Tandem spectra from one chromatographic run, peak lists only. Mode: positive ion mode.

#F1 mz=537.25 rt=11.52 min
58.0657:14 90.9767:6 92.0461:4 107.9668:13 167.0545:6 184.0727:100 282.9039:13 289.2147:7 299.0604:18 300.9139:7 301.0583:4 302.9273:4 363.2510:8 364.2544:2 415.0335:4 428.8480:2 443.2168:5 537.2493:66

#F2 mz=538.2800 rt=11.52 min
58.0658:7 90.9770:3 104.1072:1 107.9668:11 167.0545:1 184.0727:100 185.0769:5 282.9034:9 299.0609:7 300.0613:3 300.9148:6 301.0589:2 303.0052:2 363.2501:2 421.8403:3 421.9561:3 428.8462:3 452.8211:4

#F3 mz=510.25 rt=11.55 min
107.9668:100 171.0758:8 220.9341:26 232.9273:14 249.1476:17 250.9376:19 267.1578:45 282.9037:42 288.9204:43 299.8937:13 300.9138:23 317.9047:15 323.1848:20 323.9314:7 355.2091:37 362.8878:30 380.8938:25 419.8351:8

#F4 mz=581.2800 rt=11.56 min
51.0612:2 78.0594:2 107.9669:12 154.0733:2 180.8986:2 282.9032:4 343.8884:3 425.3165:2 466.8206:18 473.1205:3 488.8020:2 491.1324:14 492.8117:5 500.8051:2 581.2747:100

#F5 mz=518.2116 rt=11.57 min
107.9668:100 167.0548:7 267.9277:72 285.9377:22 290.9441:11 299.0605:34 344.9748:7 377.1908:18 392.8576:20 395.1992:23 404.8486:20 404.9668:19 429.8366:16 430.8364:15 457.1578:18 475.1678:92 476.1695:25 518.2056:21

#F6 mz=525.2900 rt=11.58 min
56.8933:2 56.9284:2 77.9355:2 79.8883:2 90.9769:4 102.0912:4 107.9666:21 220.9346:4 232.9289:3 250.9395:2 288.9208:16 305.9110:3 353.3008:2 392.8591:8 408.3433:2 462.8145:3 523.2685:3 525.2863:100

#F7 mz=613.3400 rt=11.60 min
91.0578:6 107.9669:77 299.8909:6 317.9052:7 355.0625:7 357.0637:10 362.8835:10 379.8792:6 445.0270:6 494.8188:11 613.3384:100

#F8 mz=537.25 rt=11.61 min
90.9767:8 104.1070:8 107.9668:20 167.0549:8 184.0726:35 282.9042:16 299.0603:24 300.0606:3 300.9144:11 301.0587:6 302.9281:3 350.8906:3 364.8575:3 415.0335:3 421.8385:9 428.8486:3 466.8200:3 537.2493:100

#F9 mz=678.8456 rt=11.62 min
107.9669:10 130.0859:100 136.0750:9 156.1379:28 184.1322:30 285.1552:11 288.9206:8 293.1487:7 337.1688:12 350.8911:21 355.1784:42 364.9716:10 448.2223:11 466.2464:23 535.2678:8 546.7614:8 553.2766:28 585.1852:11

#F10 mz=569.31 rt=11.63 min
107.9669:13 184.0731:6 317.9059:3 350.8928:2 379.8434:3 438.8295:3 454.8264:9 459.8026:2 460.8080:2 464.9368:2 476.8077:3 483.7285:3 493.2255:2 494.8177:14 495.8179:3 496.8191:3 506.8183:8 569.3127:100

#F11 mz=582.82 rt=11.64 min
56.9509:2 62.9792:3 92.0472:6 107.9668:15 282.9035:12 350.8917:5 355.7971:3 366.9553:3 466.8199:19 491.7990:4 504.0905:4 581.2757:100

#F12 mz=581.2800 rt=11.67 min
78.9395:2 107.9671:9 282.9030:3 338.1556:4 466.8195:18 581.2753:100

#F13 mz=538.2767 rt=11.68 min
60.0813:1 86.0967:4 90.9769:1 104.1071:100 105.1101:5 107.9669:4 184.0727:80 185.0758:4 258.1095:2 282.9037:4 299.0604:2 300.0620:1 300.9148:2 506.2487:5 507.2523:1 520.2656:5 521.2689:2 538.2751:29

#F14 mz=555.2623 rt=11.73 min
107.9668:29 267.1687:43 288.9211:19 350.8918:31 362.8843:43 380.8945:34 402.2007:17 416.1977:44 416.6972:22 444.8386:42 474.8291:17 483.7318:63 484.2337:29 492.8431:17 506.7338:53 507.2357:29 546.7535:21 555.2612:100

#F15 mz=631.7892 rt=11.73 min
107.9667:22 128.1065:14 156.1016:6 257.1855:27 267.1691:14 305.1343:18 308.1955:75 309.1982:13 336.1906:36 362.8844:7 371.2170:7 491.2845:46 492.2878:14 522.7766:6 556.7897:7 560.2625:24 583.2607:17 631.7874:100

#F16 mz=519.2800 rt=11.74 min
107.9668:54 167.0550:9 220.9332:3 249.9173:9 250.9370:3 267.9279:33 282.9049:6 285.9380:9 290.9435:9 299.0606:23 300.0615:3 350.8915:15 374.8476:6 392.8578:9 404.8513:8 404.9689:12 433.8275:4 519.2755:100

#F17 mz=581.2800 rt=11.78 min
70.0658:2 107.9667:13 154.9402:2 270.2655:2 282.9051:4 300.9153:3 338.1573:9 390.3277:2 417.7769:2 421.8367:5 466.8213:19 475.2088:3 492.8104:4 517.7910:3 531.8053:2 581.2747:100

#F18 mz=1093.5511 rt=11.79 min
92.0395:11 152.0933:4 188.0315:4 531.2755:46 532.2788:6 585.2617:100 586.2648:31 826.0530:5 1093.5387:22

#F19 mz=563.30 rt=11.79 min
89.0602:4 107.9667:14 213.0724:8 311.2566:38 312.2612:9 334.8954:4 350.8917:8 404.8492:16 432.8459:4 433.8263:5 452.8242:15 471.8177:35 475.2097:17 488.8018:4 489.8236:16 500.7993:9 518.2553:11 563.3019:100

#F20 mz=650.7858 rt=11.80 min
107.9670:13 181.0961:5 257.1851:6 282.9061:5 308.1958:85 309.1998:18 325.2718:100 326.2746:24 336.1899:69 337.1949:12 350.8909:20 411.1404:14 481.3008:47 482.3084:16 535.7979:7 541.7744:6 542.1442:6 650.7857:22

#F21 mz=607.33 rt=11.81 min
78.0661:4 89.0602:4 90.9767:9 107.9667:24 133.0853:4 136.8744:3 220.9338:6 282.9058:12 288.9202:5 300.9147:6 350.8909:29 439.6795:4 452.6736:8 474.8080:4 488.8009:9 495.6948:4 497.8223:6 607.3273:100

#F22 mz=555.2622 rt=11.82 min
107.9667:26 267.1689:39 288.9203:22 350.8920:28 362.8841:40 380.8951:39 402.2011:19 416.1982:35 416.6993:23 425.2047:19 426.8283:19 444.8384:39 474.8299:26 483.7320:44 484.2318:25 506.7351:48 507.2360:24 555.2606:100

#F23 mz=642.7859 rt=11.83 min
257.1843:23 308.1954:100 309.1990:17 336.1903:90 337.1940:18 403.1404:17 429.1289:7 481.3001:54 482.3030:13 526.1480:7 526.7909:6 528.7912:9 541.2629:12 541.7696:6 546.8022:9 601.2271:63 602.2285:23 642.7864:30

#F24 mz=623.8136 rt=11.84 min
128.1067:31 204.0508:17 209.0914:8 257.1847:76 258.1881:14 279.1324:8 289.1394:100 290.1420:16 317.1342:56 318.1371:9 326.2053:8 340.1840:9 350.8914:8 354.2004:19 374.1556:20 423.2591:30 481.2996:13 488.1980:15

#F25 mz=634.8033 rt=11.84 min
107.9667:12 128.1067:17 204.0504:11 257.1849:100 258.1877:17 289.1396:41 308.1945:14 317.1349:13 336.1893:12 350.8912:29 461.6976:33 462.1994:16 475.6975:6 480.8488:6 548.2501:6 548.7531:13 566.7846:18 595.2433:14

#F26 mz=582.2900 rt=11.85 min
92.0464:5 107.9668:13 226.9516:3 272.8306:3 329.2721:2 380.8944:3 449.3961:3 466.8170:18 475.2126:4 492.8176:4 582.2831:100

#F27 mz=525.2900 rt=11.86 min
90.9768:4 102.0914:8 107.9669:20 220.9339:11 274.0620:2 288.9202:17 323.1450:13 353.3057:3 370.8715:3 376.2611:2 383.2406:4 403.2791:2 416.8398:3 462.8148:3 484.0100:2 500.3776:2 502.2298:3 525.2859:100

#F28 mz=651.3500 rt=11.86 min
86.0968:7 92.8633:5 107.9669:11 133.0845:6 220.9347:5 308.1956:62 309.2007:7 325.2721:100 326.2744:22 336.1904:37 337.1930:7 350.8905:7 439.2875:5 511.1316:5 608.2233:6 628.4931:6 648.7722:5 651.3527:31

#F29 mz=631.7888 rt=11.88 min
107.9669:56 128.1069:41 257.1850:100 289.1388:35 305.1343:60 308.1945:51 317.1352:22 333.1278:54 336.1899:30 350.8899:26 390.1485:25 397.8872:13 423.2571:37 504.1932:23 518.8094:13 566.7815:23 574.7931:14 631.7864:67

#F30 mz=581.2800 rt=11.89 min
61.0577:2 92.0464:4 107.9668:9 184.0923:2 186.9321:3 251.1806:3 282.9027:3 350.8919:3 378.8929:4 421.8391:3 430.1122:3 466.8204:22 475.2090:11 492.8130:3 581.2746:100

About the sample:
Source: Nostoc punctiforme
Acquired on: Q Exactive
Preparation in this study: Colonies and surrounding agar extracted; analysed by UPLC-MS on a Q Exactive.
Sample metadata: genotype: wild type; strain: ATCC 29133 (PCC 73102); extract: colony and surrounding agar
Title: Nostoc punctiforme ATCC 29133
Repository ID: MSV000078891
